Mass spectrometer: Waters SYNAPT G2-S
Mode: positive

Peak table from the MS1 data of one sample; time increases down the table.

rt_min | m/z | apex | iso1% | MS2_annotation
6.34 | 189.090 | 2.3e3 | - |
6.34 | 354.227 | 2.0e3 | - |
6.34 | 277.143 | 1.8e3 | - |
6.34 | 233.116 | 1.8e3 | - |
6.34 | 263.164 | 1.3e3 | - |
6.42 | 367.135 | 1.3e4 | 21 |
6.42 | 327.143 | 6.1e3 | - |
6.42 | 123.117 | 3.8e3 | - |
6.42 | 130.050 | 3.6e3 | - |
6.42 | 151.112 | 2.7e3 | - |
6.42 | 232.997 | 2.5e3 | - |
6.42 | 305.184 | 1.3e3 | - |
6.47 | 336.216 | 2.9e4 | - |
6.47 | 287.200 | 8.7e3 | - | C19H27O2+
6.47 | 351.140 | 2.9e3 | - |
6.47 | 503.223 | 2.5e3 | - |
6.47 | 267.122 | 2.5e3 | - |
6.47 | 237.148 | 2.3e3 | - |
6.47 | 453.172 | 2.3e3 | - |
6.47 | 181.086 | 1.6e3 | - |
6.47 | 191.107 | 1.3e3 | - |
6.47 | 157.101 | 1.3e3 | - |
6.53 | 356.242 | 3.8e4 | 20 |
6.53 | 237.185 | 5.7e3 | - |
6.53 | 453.208 | 3.8e3 | - |
6.53 | 412.283 | 3.2e3 | - |
6.53 | 413.178 | 2.6e3 | - |
6.53 | 201.163 | 2.5e3 | - |
6.53 | 435.198 | 2.5e3 | - |
6.53 | 299.236 | 2.2e3 | - |
6.53 | 219.174 | 1.6e3 | - |
6.53 | 227.180 | 1.2e3 | - |
6.61 | 312.217 | 1.8e5 | - |
6.61 | 253.143 | 6.0e3 | - |
6.61 | 353.158 | 2.0e3 | - |
6.67 | 430.294 | 9.7e3 | - |
6.67 | 360.274 | 7.4e3 | - |
6.67 | 344.242 | 3.6e3 | - |
6.67 | 204.086 | 2.3e3 | - |
6.67 | 439.193 | 2.1e3 | - |
6.67 | 221.153 | 1.3e3 | - |
6.75 | 314.232 | 3.5e5 | 15 |
6.75 | 255.159 | 1.2e4 | - |
6.75 | 213.146 | 6.8e3 | - |
6.75 | 149.096 | 3.1e3 | - |
6.75 | 235.169 | 1.9e3 | - |
6.75 | 153.128 | 1.3e3 | - |
6.81 | 358.258 | 1.2e4 | 22 |
6.81 | 355.262 | 7.1e3 | 23 |
6.81 | 373.272 | 4.9e3 | - |
6.81 | 326.233 | 3.9e3 | - |
6.81 | 451.192 | 3.2e3 | - |
6.81 | 589.296 | 2.1e3 | - |
6.81 | 391.135 | 1.9e3 | - |
6.81 | 141.018 | 1.5e3 | - |
6.89 | 257.226 | 5.1e4 | - | C19H29+
6.89 | 161.133 | 5.0e3 | - |
6.89 | 283.241 | 4.4e3 | - |
6.89 | 382.258 | 4.2e3 | - |
6.89 | 413.179 | 3.7e3 | - |
6.89 | 369.152 | 2.5e3 | - |
6.89 | 485.235 | 2.3e3 | - |
6.89 | 147.117 | 2.3e3 | - |
6.89 | 175.148 | 1.9e3 | - |
6.89 | 189.164 | 1.8e3 | - |
6.89 | 135.117 | 1.6e3 | - |
6.89 | 395.169 | 1.5e3 | - |
6.89 | 300.159 | 1.5e3 | - |
6.89 | 265.179 | 1.5e3 | - |
6.94 | 209.117 | 2.0e4 | - |
6.94 | 467.151 | 1.4e4 | - |
6.94 | 251.127 | 6.8e3 | - |
6.94 | 441.208 | 5.4e3 | - |
6.94 | 261.109 | 3.0e3 | - |
6.94 | 233.190 | 2.4e3 | - |
7.00 | 255.210 | 5.4e4 | - |
7.00 | 328.248 | 5.3e4 | - |
7.00 | 431.241 | 2.3e4 | - |
7.00 | 273.221 | 1.7e4 | - |
7.00 | 340.248 | 5.1e3 | 22 |
7.00 | 215.179 | 4.4e3 | - |
7.00 | 449.252 | 3.5e3 | - |
7.00 | 199.148 | 2.9e3 | - |
7.00 | 159.117 | 1.9e3 | - |
7.00 | 207.175 | 1.8e3 | - |
7.00 | 145.102 | 1.8e3 | - |
7.00 | 173.132 | 1.6e3 | - |
7.08 | 511.250 | 1.4e3 | - |
7.14 | 414.299 | 2.0e4 | 29 | C26H40NO3+
7.14 | 432.310 | 7.5e3 | - |
7.14 | 512.268 | 2.8e3 | - |
7.22 | 513.265 | 4.0e3 | 23 |
7.22 | 555.308 | 2.2e3 | - |
7.22 | 443.225 | 1.3e3 | - |
7.27 | 342.263 | 5.5e3 | 25 |
7.27 | 257.226 | 3.4e3 | - |
7.27 | 533.310 | 2.2e3 | - |
7.35 | 357.278 | 7.8e3 | - |
7.35 | 591.312 | 4.2e3 | - |
7.41 | 288.289 | 7.7e4 | - |
7.41 | 437.215 | 3.0e3 | - |
7.41 | 249.185 | 1.7e3 | - |
7.41 | 203.180 | 1.2e3 | - |
7.46 | 416.315 | 1.2e4 | - |
8.17 | 332.331 | 4.6e3 | - |
8.17 | 359.239 | 2.1e3 | - |
8.17 | 141.984 | 2.0e3 | 13 |
8.17 | 354.284 | 1.7e3 | - |
8.23 | 100.957 | 2.0e3 | - |
8.34 | 139.988 | 4.5e3 | - |
8.53 | 115.964 | 2.0e3 | - |
8.63 | 365.135 | 1.1e4 | - |
8.69 | 351.099 | 2.3e4 | - |
8.69 | 313.235 | 3.4e3 | - |
8.69 | 149.024 | 2.9e3 | - |
8.82 | 301.141 | 5.1e3 | - |
8.94 | 133.064 | 1.5e3 | - |
9.00 | 228.232 | 1.7e3 | - |
9.08 | 375.249 | 3.1e3 | 37 |
9.08 | 313.214 | 1.3e3 | - |
9.35 | 341.266 | 1.7e4 | 19 |
9.35 | 297.240 | 1.1e4 | - |
9.35 | 357.240 | 2.2e3 | - |
9.54 | 311.255 | 1.8e4 | 3 |
9.54 | 355.281 | 8.3e3 | 20 |
9.54 | 312.258 | 3.6e3 | - |
9.54 | 327.229 | 1.7e3 | - |
9.54 | 399.307 | 1.5e3 | - |
9.54 | 371.256 | 1.2e3 | - |
9.60 | 256.263 | 1.7e3 | - |
9.68 | 144.102 | 2.7e3 | - |
9.73 | 282.221 | 3.4e3 | 19 |
9.73 | 270.278 | 1.3e3 | - |
9.81 | 550.626 | 2.6e4 | 42 |
9.87 | 325.271 | 4.3e3 | - |
9.87 | 171.149 | 1.8e3 | - |
9.93 | 369.296 | 1.5e4 | 19 |
9.93 | 413.322 | 8.4e3 | - |
9.93 | 457.348 | 3.7e3 | - |
10.01 | 229.141 | 3.7e3 | - |
10.15 | 284.294 | 2.7e3 | - |
10.21 | 311.126 | 1.8e3 | - |
10.40 | 184.889 | 2.0e3 | - |
10.48 | 788.603 | 1.7e3 | - |
10.48 | 200.863 | 1.5e3 | - |
10.62 | 393.297 | 3.9e3 | - |
10.81 | 217.105 | 3.8e3 | - |
10.81 | 317.120 | 1.2e3 | - |
10.87 | 338.341 | 6.7e3 | 21 |
11.09 | 457.270 | 2.2e3 | - |
11.15 | 351.098 | 1.2e3 | 19 |
11.28 | 170.097 | 5.4e3 | - | C12H12N+
11.34 | 359.239 | 2.4e3 | - |
11.42 | 684.200 | 5.7e3 | 45 |
11.48 | 173.079 | 2.9e3 | - |
11.56 | 215.125 | 1.8e3 | - |
11.56 | 125.082 | 1.8e3 | - |
11.62 | 610.182 | 1.5e4 | 59 |
11.62 | 758.219 | 1.3e3 | 67 |
11.70 | 462.860 | 1.3e3 | - |
12.17 | 663.451 | 6.6e3 | - |
12.17 | 701.408 | 3.4e3 | - |
12.17 | 708.505 | 1.7e3 | - |
12.36 | 273.167 | 2.1e3 | 19 |
12.63 | 124.087 | 7.1e3 | - |
13.16 | 102.128 | 2.6e3 | - |
13.16 | 232.896 | 2.0e3 | - |
13.16 | 248.870 | 1.2e3 | - |
13.16 | 368.871 | 1.2e3 | - |
13.22 | 242.925 | 1.2e4 | - |
13.22 | 226.951 | 9.3e3 | - |
13.22 | 258.899 | 6.6e3 | - |
13.22 | 378.900 | 5.4e3 | - |
13.22 | 446.887 | 4.9e3 | - |
13.22 | 158.964 | 4.9e3 | - |
13.22 | 106.951 | 4.0e3 | - |
13.22 | 122.925 | 3.7e3 | - |
13.22 | 103.956 | 3.6e3 | - |
13.22 | 462.861 | 3.1e3 | - |
13.22 | 718.836 | 3.0e3 | - |
13.22 | 128.144 | 2.5e3 | - |
13.22 | 174.938 | 2.4e3 | - |
13.22 | 650.848 | 2.3e3 | - |
13.22 | 144.982 | 2.3e3 | - |
13.22 | 105.954 | 2.1e3 | - |
13.22 | 274.873 | 1.9e3 | - |
13.22 | 530.849 | 1.7e3 | - |
13.22 | 478.834 | 1.5e3 | - |
13.22 | 410.848 | 1.4e3 | - |
13.30 | 362.926 | 5.8e3 | - |
13.30 | 230.141 | 2.0e3 | 15 |
13.30 | 194.117 | 1.8e3 | - |
13.36 | 118.086 | 4.9e3 | - |
13.44 | 125.987 | 1.1e4 | 3 |
13.44 | 137.964 | 3.2e3 | - |
13.44 | 138.972 | 1.9e3 | - |
13.44 | 110.009 | 1.8e3 | - |
13.44 | 133.930 | 1.7e3 | - |
13.44 | 133.064 | 1.6e3 | - |
13.44 | 140.962 | 1.4e3 | - |
13.44 | 109.970 | 1.3e3 | - |
13.68 | 141.959 | 1.2e4 | - |
13.68 | 113.964 | 8.0e3 | - |
13.76 | 137.988 | 1.4e4 | 8 |
13.76 | 126.972 | 7.7e3 | 9 |
13.76 | 142.966 | 5.9e3 | 6 |
13.76 | 172.977 | 3.8e3 | 10 |
13.76 | 131.951 | 3.5e3 | - |
13.76 | 114.972 | 2.6e3 | - |
13.76 | 117.935 | 2.0e3 | - |
13.76 | 223.907 | 1.9e3 | - |
13.76 | 124.956 | 1.6e3 | - |
13.82 | 158.961 | 2.7e3 | 13 |
13.82 | 236.939 | 2.5e3 | - |
13.82 | 101.940 | 1.9e3 | - |
13.82 | 151.922 | 1.5e3 | - |
13.82 | 112.956 | 1.4e3 | - |
13.82 | 130.967 | 1.4e3 | - |
13.90 | 190.933 | 1.2e3 | - |
